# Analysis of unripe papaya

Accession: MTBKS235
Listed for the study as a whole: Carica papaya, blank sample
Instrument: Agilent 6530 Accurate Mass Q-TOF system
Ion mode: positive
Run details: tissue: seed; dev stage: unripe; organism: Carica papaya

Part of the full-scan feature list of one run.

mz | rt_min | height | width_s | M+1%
409.363 | 36.73 | 1.2e3 | 6 | -
230.244 | 36.73 | 1.2e3 | 10 | -
419.470 | 36.73 | 1.6e3 | 4 | -
279.157 | 36.75 | 3.2e3 | 96 | -
172.095 | 36.75 | 2.0e3 | 2 | -
427.309 | 36.75 | 1.5e3 | 8 | -
191.142 | 36.76 | 1.4e3 | 1 | -
172.098 | 36.76 | 1.8e3 | 2 | -
421.319 | 36.79 | 2.1e3 | 13 | -
347.312 | 36.80 | 1.9e3 | 7 | -
275.162 | 36.80 | 1.3e3 | 14 | -
172.095 | 36.80 | 2.2e3 | 2 | -
405.297 | 36.81 | 1.4e3 | 27 | 35
433.323 | 36.83 | 1.3e3 | 5 | -
291.194 | 36.84 | 1.7e3 | 9 | -
638.602 | 36.85 | 2.1e3 | 16 | 60
312.359 | 36.85 | 1.4e3 | 28 | 34
347.308 | 36.85 | 1.5e3 | 5 | -
740.630 | 36.85 | 1.4e3 | 31 | -
346.292 | 36.86 | 1.6e3 | 7 | -
516.420 | 36.87 | 1.3e3 | 18 | -
320.313 | 36.87 | 1.2e3 | 6 | -
457.319 | 36.88 | 1.2e3 | 1 | -
466.385 | 36.89 | 1.2e3 | 15 | -
417.345 | 36.90 | 2.6e3 | 2 | -
493.380 | 36.90 | 1.6e3 | 3 | -
408.361 | 36.90 | 1.3e3 | 4 | -
427.371 | 36.91 | 2.6e3 | 17 | -
436.346 | 36.92 | 1.5e3 | 11 | -
408.355 | 36.92 | 1.4e3 | 2 | -
392.286 | 36.93 | 2.1e3 | 10 | -
291.194 | 36.94 | 1.4e3 | 9 | -
417.353 | 36.95 | 4.0e3 | 3 | -
493.387 | 36.95 | 1.7e3 | 4 | -
193.149 | 36.96 | 1.3e3 | 2 | -
227.182 | 36.96 | 2.8e3 | 3 | -
230.245 | 36.96 | 1.3e3 | 24 | -
101.070 | 36.99 | 1.4e3 | 8 | -
436.351 | 36.99 | 1.2e3 | 4 | -
245.192 | 36.99 | 3.4e3 | 7 | 17
396.453 | 37.00 | 3.6e3 | 16 | 37
418.365 | 37.00 | 1.9e3 | 7 | -
368.312 | 37.00 | 1.5e3 | 7 | -
214.178 | 37.00 | 1.7e3 | 7 | -
191.142 | 37.00 | 1.5e3 | 4 | -
626.494 | 37.01 | 2.6e3 | 42 | -
430.363 | 37.01 | 1.2e3 | 9 | -
198.183 | 37.01 | 3.6e3 | 7 | -
193.151 | 37.01 | 1.8e3 | 5 | -
486.390 | 37.01 | 1.7e3 | 8 | 37
771.638 | 37.01 | 1.6e3 | 6 | 54
163.131 | 37.02 | 3.0e3 | 73 | -
408.306 | 37.02 | 1.8e3 | 8 | -
424.280 | 37.02 | 1.7e3 | 8 | -
627.496 | 37.04 | 1.4e3 | 35 | -
122.095 | 37.04 | 1.3e3 | 19 | -
112.086 | 37.05 | 1.5e3 | 40 | -
419.470 | 37.05 | 1.4e3 | 6 | -
173.129 | 37.05 | 1.3e3 | 3 | -
486.387 | 37.07 | 1.3e3 | 12 | -
484.382 | 37.07 | 1.4e3 | 32 | -
303.286 | 37.07 | 1.3e3 | 6 | -
364.339 | 37.07 | 1.2e3 | 8 | -
449.328 | 37.08 | 1.4e3 | 8 | -
193.146 | 37.08 | 1.7e3 | 4 | -
275.160 | 37.09 | 1.2e3 | 4 | -
477.363 | 37.10 | 1.2e3 | 7 | -
312.356 | 37.10 | 1.2e3 | 2 | -
419.471 | 37.11 | 1.5e3 | 2 | -
403.230 | 37.11 | 1.2e3 | 17 | -
405.297 | 37.12 | 1.5e3 | 9 | -
712.600 | 37.14 | 1.3e3 | 20 | -
158.081 | 37.14 | 1.3e3 | 12 | -
663.451 | 37.14 | 1.5e3 | 9 | -
616.463 | 37.14 | 1.3e3 | 40 | -
421.319 | 37.14 | 2.2e3 | 29 | -
227.179 | 37.14 | 1.9e3 | 7 | -
275.162 | 37.14 | 1.8e3 | 10 | -
130.049 | 37.15 | 2.3e3 | 33 | -
414.354 | 37.18 | 1.3e3 | 10 | -
452.368 | 37.18 | 2.8e3 | 4 | -
664.478 | 37.18 | 1.3e3 | 1 | -
684.562 | 37.18 | 1.2e3 | 6 | -
628.533 | 37.19 | 1.3e3 | 5 | -
698.587 | 37.19 | 1.5e3 | 18 | 55
516.420 | 37.21 | 1.4e3 | 36 | -
245.190 | 37.21 | 1.4e3 | 4 | -
447.344 | 37.21 | 1.3e3 | 12 | -
399.231 | 37.22 | 1.4e3 | 4 | -
628.372 | 37.24 | 1.9e3 | 28 | -
528.407 | 37.24 | 1.2e3 | 14 | -
291.193 | 37.25 | 1.9e3 | 21 | -
616.463 | 37.25 | 1.3e3 | 5 | -
392.286 | 37.25 | 2.4e3 | 31 | 27
227.180 | 37.25 | 1.3e3 | 11 | -
340.390 | 37.26 | 2.8e3 | 13 | 23
155.150 | 37.27 | 1.3e3 | 16 | -
449.325 | 37.29 | 1.6e3 | 2 | -
338.339 | 37.29 | 1.8e3 | 9 | -
399.236 | 37.30 | 1.4e3 | 5 | -
338.336 | 37.31 | 1.7e3 | 7 | 31
396.452 | 37.32 | 1.3e3 | 11 | -
628.533 | 37.32 | 1.4e3 | 8 | -
427.308 | 37.32 | 1.2e3 | 2 | 50
449.328 | 37.33 | 1.2e3 | 3 | -
405.302 | 37.33 | 1.2e3 | 3 | -
229.195 | 37.34 | 1.2e3 | 3 | -
616.459 | 37.34 | 1.3e3 | 2 | -
279.158 | 37.35 | 2.1e3 | 2 | -
107.070 | 37.36 | 1.3e3 | 4 | -
484.383 | 37.36 | 1.2e3 | 17 | -
340.389 | 37.36 | 2.6e3 | 5 | -
449.334 | 37.36 | 1.6e3 | 4 | -
384.343 | 37.38 | 2.2e3 | 13 | 35
399.233 | 37.41 | 1.3e3 | 14 | -
726.615 | 37.41 | 1.2e3 | 20 | -
114.090 | 37.42 | 1.3e3 | 16 | -
824.515 | 37.43 | 1.2e3 | 1 | -
417.357 | 37.43 | 1.5e3 | 13 | -
338.338 | 37.45 | 1.2e3 | 9 | -
616.463 | 37.48 | 1.3e3 | 19 | -
698.582 | 37.49 | 1.4e3 | 3 | 70
158.079 | 37.51 | 1.4e3 | 5 | -
291.194 | 37.51 | 1.3e3 | 8 | -
227.178 | 37.52 | 1.6e3 | 4 | -
460.359 | 37.52 | 1.4e3 | 9 | -
726.615 | 37.52 | 1.5e3 | 11 | 48
384.341 | 37.52 | 1.4e3 | 8 | -
663.451 | 37.53 | 2.0e3 | 38 | -
312.359 | 37.53 | 1.3e3 | 3 | -
516.426 | 37.53 | 1.2e3 | 3 | -
427.371 | 37.55 | 3.3e3 | 45 | 42
427.307 | 37.56 | 1.2e3 | 1 | -
670.555 | 37.56 | 1.2e3 | 19 | -
452.355 | 37.56 | 1.5e3 | 4 | -
823.505 | 37.57 | 2.7e3 | 24 | -
712.601 | 37.57 | 1.8e3 | 19 | -
628.533 | 37.57 | 1.5e3 | 7 | -
684.565 | 37.58 | 1.5e3 | 26 | -
227.183 | 37.58 | 1.2e3 | 3 | -
686.548 | 37.58 | 1.2e3 | 8 | -
172.096 | 37.59 | 2.8e3 | 37 | -
428.373 | 37.59 | 1.3e3 | 3 | -
59.060 | 37.59 | 2.4e3 | 24 | -
452.349 | 37.59 | 1.3e3 | 2 | -
155.148 | 37.59 | 1.2e3 | 2 | -
740.630 | 37.60 | 1.7e3 | 43 | 55
417.353 | 37.60 | 1.2e3 | 3 | -
449.329 | 37.62 | 1.3e3 | 15 | -
244.190 | 37.62 | 2.6e3 | 3 | 28
112.086 | 37.63 | 1.8e3 | 93 | -
172.099 | 37.72 | 1.5e3 | 2 | -
656.511 | 37.73 | 2.1e3 | 17 | 53
291.193 | 37.73 | 1.3e3 | 18 | -
427.368 | 37.78 | 3.0e3 | 9 | -
193.143 | 37.78 | 1.2e3 | 9 | -
684.563 | 37.78 | 1.3e3 | 12 | -
244.188 | 37.79 | 2.5e3 | 18 | -
440.356 | 37.81 | 1.3e3 | 14 | -
284.297 | 37.84 | 1.9e3 | 2 | -
340.383 | 37.85 | 2.6e3 | 11 | -
399.233 | 37.86 | 1.3e3 | 16 | -
427.372 | 37.88 | 3.1e3 | 26 | -
572.431 | 37.90 | 1.2e3 | 11 | -
452.351 | 37.91 | 1.2e3 | 2 | -
340.383 | 37.92 | 1.9e3 | 2 | -
444.386 | 37.94 | 2.4e3 | 22 | -
663.454 | 37.94 | 1.6e3 | 19 | -
312.362 | 37.94 | 1.3e3 | 4 | -
193.143 | 37.95 | 1.2e3 | 3 | -
572.423 | 37.97 | 1.3e3 | 1 | -
601.435 | 37.98 | 1.2e3 | 1 | 50
356.277 | 37.99 | 1.7e3 | 4 | -
230.245 | 37.99 | 1.6e3 | 30 | -
312.359 | 37.99 | 1.4e3 | 39 | -
628.371 | 38.02 | 1.2e3 | 9 | -
572.427 | 38.04 | 1.6e3 | 4 | -
698.579 | 38.04 | 1.3e3 | 6 | 58
433.327 | 38.05 | 2.1e3 | 70 | -
130.049 | 38.07 | 1.5e3 | 9 | -
179.069 | 38.07 | 1.5e3 | 32 | -
712.599 | 38.07 | 1.6e3 | 45 | -
114.090 | 38.07 | 1.3e3 | 5 | -
579.422 | 38.08 | 1.5e3 | 6 | -
228.194 | 38.09 | 3.7e3 | 60 | -
449.333 | 38.10 | 1.3e3 | 10 | -
616.456 | 38.10 | 1.2e3 | 22 | -
572.427 | 38.11 | 1.4e3 | 6 | -
698.586 | 38.14 | 1.4e3 | 9 | -
392.286 | 38.16 | 2.4e3 | 39 | -
244.188 | 38.16 | 2.2e3 | 52 | -
130.050 | 38.17 | 1.9e3 | 16 | -
557.410 | 38.17 | 1.4e3 | 6 | -
572.433 | 38.18 | 1.2e3 | 9 | -
726.615 | 38.18 | 1.2e3 | 29 | -
155.149 | 38.22 | 1.2e3 | 8 | -
172.096 | 38.22 | 2.4e3 | 22 | -
663.457 | 38.23 | 1.3e3 | 11 | -
312.360 | 38.25 | 1.4e3 | 23 | -
535.398 | 38.25 | 1.7e3 | 8 | -
516.421 | 38.25 | 1.3e3 | 8 | -
364.252 | 38.25 | 1.2e3 | 4 | -
427.308 | 38.26 | 1.3e3 | 4 | -
114.090 | 38.29 | 1.3e3 | 9 | -
405.297 | 38.29 | 1.3e3 | 13 | -
155.151 | 38.29 | 1.3e3 | 2 | -
427.375 | 38.30 | 2.6e3 | 6 | -
361.327 | 38.30 | 1.2e3 | 7 | -
674.480 | 38.30 | 1.3e3 | 3 | 40
122.095 | 38.31 | 1.8e3 | 24 | -
444.387 | 38.32 | 1.9e3 | 15 | -
777.226 | 38.33 | 2.4e3 | 12 | -
778.225 | 38.33 | 2.1e3 | 10 | -
851.245 | 38.33 | 1.9e3 | 15 | -
449.328 | 38.33 | 1.5e3 | 16 | -
776.226 | 38.35 | 3.3e3 | 11 | -
427.369 | 38.36 | 2.4e3 | 2 | -
779.226 | 38.36 | 1.2e3 | 9 | -
687.197 | 38.36 | 1.4e3 | 13 | -
513.384 | 38.39 | 1.5e3 | 6 | -
630.188 | 38.39 | 2.3e3 | 7 | -
850.246 | 38.39 | 2.1e3 | 18 | -
279.159 | 38.39 | 1.8e3 | 4 | -
629.191 | 38.40 | 3.5e3 | 6 | -
852.244 | 38.44 | 1.5e3 | 17 | 62
405.298 | 38.45 | 1.2e3 | 1 | -
572.431 | 38.46 | 1.4e3 | 4 | -
698.585 | 38.47 | 1.3e3 | 15 | -
572.428 | 38.47 | 1.2e3 | 11 | -
59.059 | 38.48 | 2.2e3 | 71 | -
155.148 | 38.48 | 1.2e3 | 2 | -
193.140 | 38.48 | 1.2e3 | 2 | -
491.376 | 38.49 | 1.6e3 | 10 | -
130.048 | 38.49 | 1.4e3 | 1 | -
444.391 | 38.50 | 1.8e3 | 24 | -
179.068 | 38.50 | 1.2e3 | 13 | -
427.372 | 38.51 | 2.7e3 | 11 | -
449.330 | 38.51 | 1.3e3 | 10 | -
392.286 | 38.51 | 2.6e3 | 41 | -
364.254 | 38.52 | 1.6e3 | 6 | -
155.150 | 38.53 | 1.3e3 | 5 | -
279.157 | 38.55 | 2.6e3 | 33 | -
427.308 | 38.55 | 1.5e3 | 6 | -
491.385 | 38.55 | 1.2e3 | 1 | -
172.098 | 38.56 | 1.7e3 | 2 | -
469.362 | 38.58 | 1.5e3 | 6 | 65
130.048 | 38.58 | 1.5e3 | 5 | -
660.480 | 38.61 | 1.2e3 | 2 | -
304.295 | 38.63 | 1.2e3 | 7 | -
712.603 | 38.63 | 1.3e3 | 8 | -
193.143 | 38.65 | 1.5e3 | 11 | -
124.086 | 38.65 | 1.2e3 | 4 | -
726.616 | 38.66 | 1.3e3 | 12 | -
663.459 | 38.66 | 1.2e3 | 9 | -
363.255 | 38.67 | 1.6e3 | 3 | -
312.359 | 38.67 | 1.3e3 | 23 | -
447.345 | 38.69 | 1.3e3 | 2 | -
230.245 | 38.70 | 1.3e3 | 15 | -
490.415 | 38.70 | 1.3e3 | 11 | -
832.233 | 38.71 | 1.2e3 | 41 | -
433.325 | 38.73 | 1.3e3 | 4 | -
490.416 | 38.73 | 1.3e3 | 12 | -
447.343 | 38.74 | 1.6e3 | 3 | -
659.405 | 38.75 | 1.4e3 | 24 | -
712.598 | 38.75 | 1.3e3 | 4 | 54
172.096 | 38.75 | 2.3e3 | 40 | -
179.069 | 38.78 | 1.4e3 | 23 | -
489.394 | 38.78 | 1.2e3 | 36 | -
433.328 | 38.79 | 1.8e3 | 45 | -
363.249 | 38.80 | 1.5e3 | 7 | -
572.424 | 38.80 | 1.8e3 | 16 | -
375.249 | 38.81 | 1.2e3 | 8 | -
659.402 | 38.85 | 1.3e3 | 6 | -
155.149 | 38.87 | 1.4e3 | 12 | -
712.600 | 38.87 | 1.3e3 | 10 | 52
172.097 | 38.87 | 2.4e3 | 20 | -
452.316 | 38.89 | 1.3e3 | 1 | -
726.616 | 38.91 | 1.3e3 | 13 | -
284.300 | 38.91 | 1.3e3 | 1 | -
171.147 | 38.92 | 2.8e3 | 185 | -
572.422 | 38.92 | 1.8e3 | 6 | -
512.416 | 38.93 | 1.3e3 | 7 | -
688.499 | 38.94 | 3.4e3 | 9 | 45
590.435 | 38.95 | 1.4e3 | 6 | -
712.610 | 38.95 | 1.3e3 | 3 | -
427.307 | 39.00 | 1.2e3 | 4 | -
452.316 | 39.00 | 1.2e3 | 2 | -
659.405 | 39.02 | 1.3e3 | 5 | -
155.151 | 39.02 | 1.2e3 | 7 | -
312.360 | 39.02 | 1.5e3 | 7 | -
444.393 | 39.02 | 1.7e3 | 12 | -
512.420 | 39.03 | 1.5e3 | 6 | -
363.252 | 39.03 | 1.3e3 | 11 | 33
449.330 | 39.03 | 1.6e3 | 37 | -
112.086 | 39.05 | 1.4e3 | 20 | -
640.582 | 39.07 | 1.2e3 | 3 | -
193.144 | 39.07 | 1.3e3 | 17 | -
312.357 | 39.07 | 1.3e3 | 4 | -
659.402 | 39.07 | 1.2e3 | 3 | -
444.398 | 39.08 | 1.5e3 | 3 | -
512.416 | 39.09 | 1.4e3 | 8 | -
228.194 | 39.10 | 3.0e3 | 10 | -
452.321 | 39.12 | 1.2e3 | 3 | -
427.369 | 39.14 | 3.0e3 | 4 | -
244.191 | 39.14 | 1.5e3 | 6 | -
433.329 | 39.15 | 1.3e3 | 14 | -
155.150 | 39.15 | 1.3e3 | 10 | -
228.192 | 39.16 | 2.7e3 | 1 | 19
656.537 | 39.16 | 1.5e3 | 9 | -
312.355 | 39.16 | 1.4e3 | 3 | -
193.143 | 39.16 | 1.2e3 | 8 | -
640.582 | 39.19 | 3.7e3 | 12 | -
172.095 | 39.19 | 1.8e3 | 3 | -
494.561 | 39.22 | 1.8e3 | 13 | -
991.819 | 39.22 | 1.5e3 | 28 | 70
172.097 | 39.22 | 1.8e3 | 2 | -
641.585 | 39.23 | 1.7e3 | 10 | -
405.298 | 39.23 | 1.4e3 | 16 | -
244.187 | 39.26 | 1.6e3 | 5 | -
449.325 | 39.27 | 1.3e3 | 2 | -
489.394 | 39.27 | 1.6e3 | 6 | -
172.095 | 39.28 | 1.9e3 | 6 | -
428.377 | 39.30 | 1.3e3 | 30 | -
516.421 | 39.31 | 1.3e3 | 32 | -
452.328 | 39.34 | 1.3e3 | 3 | -
179.069 | 39.34 | 1.2e3 | 5 | -
502.404 | 39.34 | 1.5e3 | 15 | -
934.771 | 39.35 | 3.7e3 | 53 | 36
686.196 | 39.35 | 1.3e3 | 71 | -
244.189 | 39.36 | 1.5e3 | 34 | -
712.604 | 39.36 | 1.4e3 | 2 | -
832.233 | 39.37 | 1.6e3 | 45 | -
163.130 | 39.38 | 3.2e3 | 94 | -
628.370 | 39.39 | 1.4e3 | 4 | -
449.332 | 39.39 | 1.3e3 | 8 | 41
489.393 | 39.40 | 1.6e3 | 13 | -
610.570 | 39.42 | 1.3e3 | 9 | -
378.270 | 39.45 | 1.2e3 | 12 | -
663.464 | 39.46 | 1.2e3 | 13 | 54
502.409 | 39.49 | 1.3e3 | 5 | -
158.152 | 39.49 | 1.2e3 | 9 | -
193.143 | 39.49 | 1.2e3 | 16 | -
480.422 | 39.50 | 1.5e3 | 8 | -
713.601 | 39.50 | 1.2e3 | 8 | -
628.371 | 39.50 | 1.2e3 | 7 | -
226.180 | 39.51 | 1.9e3 | 3 | -
833.234 | 39.53 | 1.4e3 | 12 | -
436.394 | 39.54 | 2.1e3 | 10 | -
172.097 | 39.54 | 2.0e3 | 6 | -
114.090 | 39.54 | 1.7e3 | 30 | -
155.147 | 39.54 | 1.3e3 | 2 | -
115.085 | 39.57 | 3.1e3 | 254 | -
279.157 | 39.57 | 2.9e3 | 45 | -
122.095 | 39.58 | 1.2e3 | 12 | -
377.266 | 39.61 | 3.8e3 | 23 | 24
392.366 | 39.61 | 2.3e3 | 10 | 25
663.460 | 39.61 | 1.3e3 | 7 | -
378.267 | 39.62 | 1.2e3 | 2 | -
528.414 | 39.62 | 1.4e3 | 20 | -
392.362 | 39.63 | 1.8e3 | 1 | -
730.520 | 39.63 | 1.3e3 | 5 | 70
684.560 | 39.63 | 1.3e3 | 2 | -
447.347 | 39.67 | 1.4e3 | 4 | -
684.550 | 39.68 | 1.8e3 | 4 | -
730.511 | 39.68 | 1.3e3 | 4 | 60
112.085 | 39.71 | 1.4e3 | 20 | -
117.091 | 39.71 | 1.2e3 | 11 | -
660.493 | 39.72 | 1.2e3 | 11 | 40
684.561 | 39.73 | 1.6e3 | 3 | 53
713.600 | 39.73 | 1.2e3 | 10 | -
340.390 | 39.74 | 2.7e3 | 110 | -
792.663 | 39.76 | 1.2e3 | 6 | -
489.394 | 39.77 | 1.4e3 | 31 | -
740.633 | 39.78 | 2.4e3 | 39 | -
449.331 | 39.78 | 1.2e3 | 7 | -
792.653 | 39.78 | 1.2e3 | 2 | -
447.342 | 39.78 | 1.9e3 | 45 | -
433.326 | 39.78 | 1.6e3 | 8 | -
766.644 | 39.78 | 1.2e3 | 9 | -
226.178 | 39.79 | 2.1e3 | 61 | -
428.376 | 39.79 | 1.7e3 | 29 | -
741.632 | 39.79 | 1.5e3 | 27 | -
714.583 | 39.79 | 1.3e3 | 5 | -
726.615 | 39.80 | 1.9e3 | 32 | -
712.601 | 39.81 | 2.1e3 | 32 | -
700.567 | 39.81 | 1.3e3 | 16 | -
516.421 | 39.81 | 1.5e3 | 27 | -
449.329 | 39.81 | 1.5e3 | 7 | -
684.552 | 39.82 | 2.0e3 | 5 | -
130.049 | 39.82 | 2.0e3 | 24 | -
228.194 | 39.83 | 3.3e3 | 55 | -
172.096 | 39.83 | 2.7e3 | 34 | -
754.646 | 39.83 | 1.3e3 | 8 | -
172.095 | 39.83 | 2.0e3 | 2 | -
158.081 | 39.84 | 1.4e3 | 6 | -
244.188 | 39.85 | 1.6e3 | 5 | -
685.543 | 39.85 | 1.2e3 | 5 | -
398.229 | 39.85 | 3.0e3 | 81 | -
340.390 | 39.87 | 2.5e3 | 60 | 38
179.068 | 39.87 | 1.2e3 | 14 | -
